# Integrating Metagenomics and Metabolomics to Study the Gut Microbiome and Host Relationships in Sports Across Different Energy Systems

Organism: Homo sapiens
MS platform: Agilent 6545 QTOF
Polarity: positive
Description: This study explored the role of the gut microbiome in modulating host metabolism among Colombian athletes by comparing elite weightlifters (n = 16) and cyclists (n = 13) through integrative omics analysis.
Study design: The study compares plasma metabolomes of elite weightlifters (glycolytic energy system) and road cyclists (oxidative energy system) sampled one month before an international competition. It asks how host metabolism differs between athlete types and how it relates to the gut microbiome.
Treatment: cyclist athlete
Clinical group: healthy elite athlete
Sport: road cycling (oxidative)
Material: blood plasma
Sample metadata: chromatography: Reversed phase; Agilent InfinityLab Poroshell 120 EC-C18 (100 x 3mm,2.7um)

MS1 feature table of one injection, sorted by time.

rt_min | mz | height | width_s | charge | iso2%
18.18 | 857.497 | 1.3e3 | 24 | - | -
18.18 | 281.248 | 1.2e3 | 13 | - | -
18.18 | 92.903 | 1.1e3 | 16 | - | -
18.20 | 107.049 | 2.7e3 | 27 | - | -
18.20 | 140.951 | 2.6e3 | 19 | - | -
18.20 | 752.561 | 1.6e3 | 13 | - | -
18.20 | 279.094 | 1.5e3 | 8 | - | -
18.20 | 91.930 | 1.4e3 | 10 | - | -
18.20 | 132.102 | 1.4e3 | 24 | - | -
18.22 | 571.430 | 5.6e3 | 12 | 2 | -
18.22 | 133.930 | 1.7e3 | 12 | - | -
18.22 | 619.491 | 1.5e3 | 10 | - | -
18.22 | 141.114 | 1.3e3 | 40 | - | -
18.22 | 228.269 | 1.3e3 | 16 | - | -
18.22 | 876.477 | 1.3e3 | 9 | - | -
18.22 | 95.085 | 1.1e3 | 12 | - | -
18.23 | 102.947 | 3.0e3 | 34 | - | -
18.23 | 76.943 | 2.7e3 | 8 | - | -
18.23 | 101.948 | 2.6e3 | 15 | - | -
18.23 | 861.515 | 1.5e3 | 12 | - | -
18.23 | 67.998 | 1.4e3 | 17 | - | -
18.23 | 110.914 | 1.4e3 | 15 | - | -
18.23 | 107.085 | 1.2e3 | 16 | - | -
18.23 | 89.906 | 1.1e3 | 6 | - | -
18.25 | 156.890 | 2.1e3 | 16 | - | -
18.25 | 121.040 | 1.2e3 | 20 | - | -
18.25 | 878.492 | 1.2e3 | 5 | - | -
18.25 | 575.467 | 1.2e3 | 10 | - | -
18.25 | 869.512 | 1.0e3 | 6 | - | -
18.27 | 102.092 | 2.2e3 | 21 | - | -
18.27 | 319.195 | 1.8e3 | 17 | - | -
18.27 | 222.113 | 1.6e3 | 27 | - | -
18.28 | 184.884 | 2.0e3 | 8 | - | -
18.28 | 398.762 | 1.7e3 | 4 | - | -
18.28 | 866.521 | 1.7e3 | 11 | - | -
18.28 | 885.443 | 1.4e3 | 15 | - | -
18.28 | 87.944 | 1.1e3 | 9 | - | -
18.28 | 575.504 | 1.0e3 | 27 | - | -
18.30 | 80.940 | 4.0e3 | 44 | - | -
18.30 | 67.935 | 2.6e3 | 35 | - | -
18.30 | 284.295 | 2.0e3 | 15 | - | -
18.31 | 99.925 | 3.4e3 | 21 | - | -
18.31 | 122.054 | 1.2e3 | 22 | - | -
18.31 | 568.429 | 1.1e3 | 25 | - | -
18.33 | 907.435 | 2.0e3 | 14 | 1 | 79
18.33 | 137.964 | 1.9e3 | 23 | - | -
18.33 | 73.930 | 1.2e3 | 13 | - | -
18.35 | 114.092 | 1.8e3 | 9 | - | -
18.35 | 883.435 | 1.6e3 | 14 | - | -
18.35 | 202.872 | 1.1e3 | 19 | - | -
18.35 | 810.652 | 1.1e3 | 7 | - | -
18.36 | 101.940 | 2.6e3 | 19 | - | -
18.36 | 911.460 | 1.3e3 | 11 | - | -
18.36 | 869.523 | 1.1e3 | 12 | - | -
18.36 | 101.959 | 1.1e3 | 20 | - | -
18.38 | 84.937 | 3.2e3 | 26 | - | -
18.38 | 279.094 | 1.2e3 | 13 | - | -
18.40 | 112.100 | 2.7e3 | 18 | - | -
18.40 | 243.006 | 1.9e3 | 21 | - | -
18.40 | 90.904 | 1.8e3 | 10 | - | -
18.40 | 549.417 | 1.7e3 | 15 | 2 | -
18.40 | 302.037 | 1.3e3 | 13 | - | -
18.40 | 842.501 | 1.1e3 | 6 | - | -
18.40 | 768.553 | 1.1e3 | 10 | - | -
18.40 | 91.931 | 1.1e3 | 21 | - | -
18.41 | 98.952 | 1.8e3 | 16 | - | -
18.41 | 200.858 | 1.6e3 | 26 | - | -
18.43 | 346.009 | 2.1e3 | 21 | - | -
18.43 | 90.934 | 1.1e3 | 22 | - | -
18.45 | 302.020 | 6.7e3 | 17 | - | -
18.45 | 82.945 | 1.8e3 | 10 | - | -
18.45 | 899.500 | 1.4e3 | 14 | - | -
18.45 | 870.541 | 1.0e3 | 16 | - | -
18.46 | 117.935 | 5.3e3 | 102 | - | -
18.46 | 124.956 | 1.3e3 | 16 | - | -
18.46 | 131.974 | 1.0e3 | 10 | - | -
18.48 | 305.018 | 1.1e3 | 10 | - | -
18.53 | 100.943 | 1.2e3 | 9 | - | -
18.53 | 875.495 | 1.0e3 | 18 | - | -
18.55 | 400.936 | 1.4e3 | 23 | - | -
18.55 | 875.503 | 1.1e3 | 14 | - | -
18.56 | 80.993 | 1.5e3 | 42 | - | -
18.56 | 189.865 | 1.2e3 | 19 | - | -
18.58 | 258.859 | 1.3e3 | 7 | - | -
18.60 | 703.580 | 1.0e3 | 5 | - | -
18.63 | 72.954 | 5.1e3 | 15 | - | -
18.74 | 91.949 | 1.6e3 | 13 | - | -
18.74 | 75.973 | 1.1e3 | 14 | - | -
18.79 | 108.913 | 1.1e3 | 11 | - | -
18.81 | 379.833 | 1.5e3 | 37 | - | -
18.81 | 213.888 | 1.2e3 | 8 | - | -
18.83 | 392.814 | 1.2e3 | 22 | - | -
18.83 | 330.845 | 1.2e3 | 35 | - | -
18.83 | 122.055 | 1.1e3 | 15 | - | -
18.84 | 167.917 | 1.1e3 | 47 | - | -
18.86 | 347.817 | 1.1e3 | 20 | - | -
18.86 | 222.113 | 1.0e3 | 21 | - | -
18.89 | 424.831 | 2.5e3 | 41 | - | -
18.89 | 525.714 | 1.8e3 | 25 | - | -
18.91 | 284.808 | 1.2e3 | 15 | - | -
